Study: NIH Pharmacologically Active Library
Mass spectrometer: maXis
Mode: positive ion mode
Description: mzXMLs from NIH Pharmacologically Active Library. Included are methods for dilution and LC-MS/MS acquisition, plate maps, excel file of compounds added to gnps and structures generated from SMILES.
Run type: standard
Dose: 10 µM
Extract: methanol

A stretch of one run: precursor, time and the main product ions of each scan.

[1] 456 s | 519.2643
133.097 [47]
163.147 [42]
174.120 [42]
289.087 [42]
297.672 [40]
300.050 [58]
340.177 [42]
346.857 [40]
363.178 [41]
479.271 [195]
479.329 [51]
480.266 [66]
509.822 [43]
516.269 [48]
516.418 [44]
516.468 [44]
517.383 [43]
519.260 [999]

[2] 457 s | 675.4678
91.058 [236]
109.105 [184]
163.941 [264]
167.073 [240]
198.099 [220]
199.128 [276]
200.115 [180]
223.128 [216]
307.110 [192]
368.189 [280]
381.211 [184]
395.190 [184]
409.268 [220]
519.276 [292]
533.293 [176]
552.238 [172]
634.437 [176]
675.462 [999]

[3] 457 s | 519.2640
109.099 [58]
137.959 [56]
186.128 [54]
198.110 [69]
206.160 [64]
210.120 [56]
221.137 [57]
227.171 [56]
251.054 [113]
252.879 [77]
257.119 [76]
363.181 [57]
364.179 [67]
464.036 [57]
479.263 [75]
481.344 [60]
503.228 [75]
519.259 [999]

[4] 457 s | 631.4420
159.080 [88]
203.758 [83]
209.083 [93]
223.146 [81]
261.139 [84]
285.015 [84]
341.048 [81]
355.067 [93]
393.136 [101]
440.066 [97]
449.350 [102]
547.031 [97]
573.320 [86]
585.424 [92]
587.450 [92]
591.412 [88]
612.384 [92]
631.437 [999]

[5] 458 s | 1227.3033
222.911 [207]
223.072 [207]
267.823 [197]
281.057 [340]
299.059 [236]
343.028 [202]
372.091 [197]
373.063 [241]
415.043 [202]
416.024 [221]
519.274 [389]
629.389 [207]
649.947 [236]
1082.488 [251]
1158.662 [202]
1222.374 [212]
1225.300 [999]
1227.300 [758]

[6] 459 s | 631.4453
151.067 [124]
184.883 [149]
189.096 [146]
192.091 [132]
201.156 [143]
207.204 [168]
209.019 [135]
252.860 [127]
284.162 [143]
303.050 [151]
358.078 [121]
409.324 [135]
520.919 [132]
559.385 [127]
585.440 [129]
627.919 [138]
628.924 [135]
631.440 [999]

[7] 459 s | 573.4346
109.103 [250]
211.180 [211]
216.172 [181]
240.962 [224]
264.026 [228]
325.178 [202]
341.327 [185]
341.992 [250]
370.220 [202]
456.159 [202]
515.414 [233]
528.038 [211]
531.354 [190]
533.380 [293]
536.464 [297]
571.351 [224]
571.400 [254]
573.429 [999]

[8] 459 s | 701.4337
99.080 [238]
156.943 [257]
210.114 [233]
225.196 [219]
398.846 [247]
421.784 [205]
463.406 [224]
477.117 [224]
519.257 [285]
620.185 [205]
635.746 [257]
645.385 [401]
648.921 [233]
667.210 [205]
697.639 [257]
698.970 [257]
699.470 [425]
701.432 [999]

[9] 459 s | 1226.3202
149.041 [165]
198.996 [201]
269.004 [187]
283.049 [165]
299.099 [179]
344.032 [179]
355.068 [289]
356.053 [318]
356.061 [165]
356.077 [267]
357.063 [194]
359.029 [318]
361.029 [194]
371.838 [165]
414.438 [176]
445.691 [220]
1022.285 [190]
1226.302 [999]

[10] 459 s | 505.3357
99.078 [213]
173.094 [270]
184.900 [276]
223.003 [270]
232.090 [224]
261.191 [234]
265.162 [219]
274.110 [213]
291.123 [265]
309.136 [224]
311.131 [224]
421.208 [234]
451.241 [213]
465.327 [276]
488.263 [245]
503.322 [411]
503.353 [270]
505.343 [999]

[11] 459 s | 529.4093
128.882 [192]
131.083 [184]
134.071 [201]
135.114 [192]
147.115 [192]
227.201 [209]
230.169 [243]
231.124 [196]
310.229 [188]
331.155 [239]
340.188 [184]
390.287 [188]
471.288 [179]
499.342 [188]
504.412 [201]
527.390 [213]
527.453 [209]
529.405 [999]

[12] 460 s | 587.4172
130.158 [175]
158.958 [129]
168.077 [123]
207.210 [135]
235.145 [141]
293.208 [138]
391.235 [121]
403.347 [132]
410.175 [129]
440.211 [141]
440.909 [129]
519.260 [313]
545.372 [190]
547.400 [158]
550.411 [141]
564.026 [164]
584.899 [172]
587.412 [999]

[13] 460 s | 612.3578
109.078 [110]
111.056 [485]
138.065 [999]
139.071 [152]
156.106 [112]
184.889 [133]
190.171 [110]
226.150 [95]
244.125 [95]
275.063 [97]
284.256 [116]
288.273 [95]
377.267 [108]
556.295 [182]
609.315 [102]
609.510 [97]
610.410 [108]
612.350 [207]

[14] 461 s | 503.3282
118.074 [544]
147.114 [822]
167.992 [670]
184.891 [594]
235.056 [822]
291.122 [999]
297.188 [557]
336.147 [619]
347.179 [619]
348.171 [544]
349.178 [835]
364.011 [607]
391.218 [569]
410.239 [670]
441.281 [658]
500.281 [759]
500.400 [582]
501.386 [847]

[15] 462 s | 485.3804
56.936 [139]
109.094 [154]
125.154 [139]
135.119 [127]
214.123 [142]
219.141 [121]
220.930 [142]
252.806 [121]
260.236 [157]
293.167 [139]
293.232 [160]
362.237 [136]
427.362 [112]
429.520 [118]
434.397 [112]
483.315 [224]
483.363 [127]
485.384 [999]

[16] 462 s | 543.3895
73.958 [112]
145.061 [110]
184.885 [120]
207.219 [107]
222.133 [136]
237.053 [136]
265.172 [115]
284.189 [117]
297.051 [138]
381.327 [104]
455.369 [112]
490.315 [110]
511.351 [138]
527.330 [130]
528.450 [115]
541.293 [110]
541.422 [172]
543.385 [999]

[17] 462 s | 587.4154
73.895 [230]
128.099 [215]
141.074 [235]
219.182 [348]
249.164 [225]
275.103 [235]
281.298 [215]
285.829 [215]
361.105 [240]
375.296 [225]
519.256 [524]
523.252 [215]
530.355 [211]
531.346 [215]
549.398 [294]
584.477 [235]
585.377 [220]
587.409 [999]

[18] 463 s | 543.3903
175.142 [184]
184.902 [149]
225.088 [156]
226.087 [142]
321.149 [131]
351.838 [128]
373.178 [156]
482.401 [142]
497.347 [138]
499.271 [135]
502.424 [152]
506.345 [159]
521.332 [156]
523.347 [159]
540.334 [163]
541.316 [131]
541.440 [280]
543.384 [999]

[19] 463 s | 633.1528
101.055 [448]
130.155 [384]
147.070 [424]
158.972 [368]
226.042 [424]
227.044 [480]
263.741 [567]
266.142 [376]
269.004 [448]
269.147 [384]
327.284 [400]
356.081 [527]
374.094 [384]
591.448 [408]
595.504 [384]
631.417 [616]
631.433 [735]
633.149 [999]

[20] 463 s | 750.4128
162.050 [170]
184.883 [153]
319.130 [173]
337.202 [146]
345.128 [230]
375.790 [160]
442.214 [153]
630.343 [153]
637.279 [170]
656.338 [163]
693.349 [626]
694.339 [250]
695.362 [203]
696.348 [203]
709.375 [999]
710.378 [816]
711.379 [613]
712.384 [250]

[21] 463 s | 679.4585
184.894 [258]
191.086 [239]
244.119 [234]
251.046 [278]
267.966 [214]
437.843 [229]
439.201 [502]
440.192 [346]
449.122 [263]
495.253 [336]
511.250 [370]
520.265 [219]
520.297 [239]
551.333 [487]
623.361 [229]
676.471 [214]
677.436 [707]
679.463 [999]

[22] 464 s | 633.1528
117.092 [171]
220.100 [181]
226.055 [175]
266.999 [181]
287.016 [165]
299.070 [195]
309.112 [175]
355.285 [165]
357.070 [270]
358.044 [185]
359.073 [201]
361.031 [198]
373.140 [191]
449.316 [165]
591.877 [178]
611.478 [165]
631.416 [465]
633.148 [999]

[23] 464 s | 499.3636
95.084 [102]
112.989 [84]
129.987 [91]
185.138 [93]
231.142 [121]
233.235 [95]
242.843 [82]
243.116 [99]
348.918 [82]
357.144 [112]
386.314 [100]
391.295 [87]
394.166 [97]
439.293 [82]
453.367 [108]
496.341 [82]
497.280 [121]
499.361 [999]

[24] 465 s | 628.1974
207.032 [658]
208.025 [317]
223.063 [455]
225.039 [412]
226.045 [360]
267.000 [999]
267.992 [365]
275.161 [436]
281.049 [668]
285.007 [436]
299.061 [947]
300.063 [597]
301.067 [317]
341.010 [383]
355.073 [601]
357.071 [308]
359.063 [303]
519.269 [407]

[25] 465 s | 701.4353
109.107 [333]
203.179 [262]
228.150 [246]
329.250 [268]
343.208 [262]
361.305 [268]
441.712 [306]
623.396 [279]
635.144 [268]
636.168 [377]
645.352 [557]
645.383 [546]
646.345 [470]
667.421 [246]
698.444 [257]
699.428 [530]
699.466 [655]
701.427 [999]

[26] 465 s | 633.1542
67.978 [107]
118.024 [110]
177.111 [116]
207.032 [152]
209.032 [130]
223.059 [175]
227.044 [116]
252.999 [114]
269.981 [134]
281.054 [148]
355.664 [121]
359.035 [116]
362.035 [112]
451.267 [110]
567.307 [121]
631.391 [211]
631.436 [320]
633.149 [999]

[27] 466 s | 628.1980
149.045 [235]
207.030 [506]
223.061 [564]
224.055 [329]
225.044 [471]
226.042 [519]
281.047 [546]
282.053 [244]
283.034 [293]
285.011 [537]
299.062 [329]
300.068 [249]
311.278 [258]
324.998 [253]
355.068 [999]
356.074 [271]
554.837 [235]
625.398 [338]

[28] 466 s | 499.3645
105.072 [225]
109.103 [182]
119.101 [195]
133.103 [260]
137.060 [225]
137.077 [251]
162.900 [229]
189.096 [212]
193.025 [229]
199.159 [190]
326.122 [216]
331.721 [199]
369.213 [212]
383.285 [208]
441.234 [519]
443.190 [242]
497.279 [272]
499.357 [999]

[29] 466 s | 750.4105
123.111 [123]
338.809 [121]
366.370 [125]
389.890 [104]
467.296 [118]
519.228 [109]
571.244 [121]
609.275 [114]
657.279 [128]
693.345 [135]
695.331 [116]
695.507 [121]
707.441 [107]
709.367 [999]
710.393 [566]
711.374 [608]
712.393 [374]
747.518 [256]

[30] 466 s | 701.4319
129.991 [789]
221.154 [806]
235.108 [677]
248.037 [789]
268.012 [741]
276.270 [951]
338.347 [902]
364.809 [709]
467.433 [741]
488.404 [693]
490.346 [725]
589.313 [693]
640.920 [741]
645.360 [822]
646.374 [999]
669.937 [677]
698.691 [967]
699.404 [902]
